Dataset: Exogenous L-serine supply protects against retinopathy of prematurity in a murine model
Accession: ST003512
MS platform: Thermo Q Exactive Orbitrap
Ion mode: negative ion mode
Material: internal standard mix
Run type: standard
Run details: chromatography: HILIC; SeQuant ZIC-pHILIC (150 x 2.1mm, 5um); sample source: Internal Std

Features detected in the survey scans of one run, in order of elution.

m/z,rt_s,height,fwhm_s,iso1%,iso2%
165.040,108,5.1e4,19,-,-
217.083,108,4.8e4,117,-,-
154.061,108,4.4e4,54,-,-
207.087,108,4.3e4,47,-,-
162.029,108,4.2e4,10,-,-
149.053,108,4.1e4,99,-,-
232.083,108,4.1e4,48,-,-
218.067,108,4.1e4,44,-,-
135.019,108,3.9e4,10,-,-
132.019,108,3.7e4,75,-,-
106.059,110,1.2e5,8,-,-
94.979,113,2.4e6,117,-,-
119.016,113,8.7e5,147,-,-
133.990,114,3.9e4,34,-,-
107.055,122,4.5e4,21,-,-
84.044,123,4.2e4,45,-,-
106.019,127,1.1e5,8,-,-
106.059,127,1.0e5,8,-,-
106.060,138,1.2e5,14,-,-
106.059,144,1.1e5,5,-,-
106.060,150,1.3e5,11,-,-
132.055,153,2.0e6,188,-,-
131.035,153,1.6e6,172,-,-
145.050,153,1.5e6,188,-,-
120.055,153,1.1e6,163,-,-
133.050,153,1.0e6,174,-,-
163.061,153,9.0e5,178,7,-
105.044,153,6.8e5,187,-,-
110.035,153,6.6e5,172,-,-
150.066,153,5.1e5,188,8,-
81.045,153,5.0e5,187,-,-
159.066,153,4.9e5,188,10,-
123.055,153,4.7e5,188,-,-
186.077,153,4.7e5,187,8,7
147.066,153,4.7e5,187,8,-
124.050,153,3.8e5,186,-,-
175.061,153,3.6e5,187,8,-
149.993,153,3.4e5,409,-,-
172.061,153,3.2e5,176,-,-
144.055,153,3.1e5,163,10,-
95.024,153,3.0e5,140,-,-
189.077,153,2.9e5,126,-,-
82.029,153,2.9e5,81,-,-
177.077,153,2.9e5,188,-,-
146.071,153,2.6e5,159,-,-
108.038,153,2.6e5,149,-,-
106.059,153,2.4e5,4,-,-
116.024,153,2.4e5,135,-,-
173.082,153,2.4e5,174,-,-
96.055,153,2.2e5,186,-,-
190.072,153,2.2e5,136,-,-
138.066,153,2.1e5,188,-,-
158.046,153,2.1e5,144,-,-
184.061,153,1.8e5,134,-,-
216.088,153,1.7e5,178,-,-
119.060,153,1.6e5,121,-,-
134.071,153,1.5e5,188,-,-
225.088,153,1.5e5,187,-,-
173.045,153,1.4e5,150,8,-
165.077,153,1.4e5,187,-,-
185.082,153,1.4e5,186,-,-
146.034,153,1.4e5,166,-,-
156.055,153,1.4e5,142,-,-
148.061,153,1.3e5,42,-,-
188.056,153,1.3e5,131,-,-
204.088,153,1.3e5,175,-,-
174.077,153,1.3e5,176,-,-
117.019,153,1.3e5,77,-,-
135.055,153,1.3e5,25,-,-
135.066,153,1.2e5,170,-,-
191.092,153,1.1e5,187,-,-
158.071,153,1.0e5,174,-,-
199.072,153,1.0e5,135,-,-
164.081,153,9.8e4,187,-,-
151.061,153,9.5e4,172,-,-
126.969,153,9.3e4,346,-,-
107.055,153,9.2e4,8,-,-
137.045,153,8.4e4,140,-,-
176.056,153,8.2e4,41,-,-
79.029,153,7.3e4,106,-,-
84.019,153,7.3e4,128,-,-
113.034,153,6.8e4,46,-,-
230.103,153,6.8e4,160,-,-
158.034,153,6.4e4,16,-,-
189.088,153,6.3e4,110,-,-
139.050,153,5.6e4,23,-,-
199.061,153,5.3e4,50,-,-
121.998,153,5.1e4,71,-,-
125.070,153,5.1e4,12,-,-
176.093,153,4.9e4,19,-,-
94.996,153,4.6e4,11,-,-
149.082,153,4.4e4,41,-,-
179.092,153,4.4e4,19,-,-
174.041,153,4.2e4,24,-,-
119.047,153,3.9e4,17,-,-
141.065,153,3.9e4,12,-,-
108.019,156,1.5e5,58,-,-
106.020,156,1.4e5,20,-,-
107.015,156,5.5e4,20,-,-
69.008,156,5.2e4,26,-,-
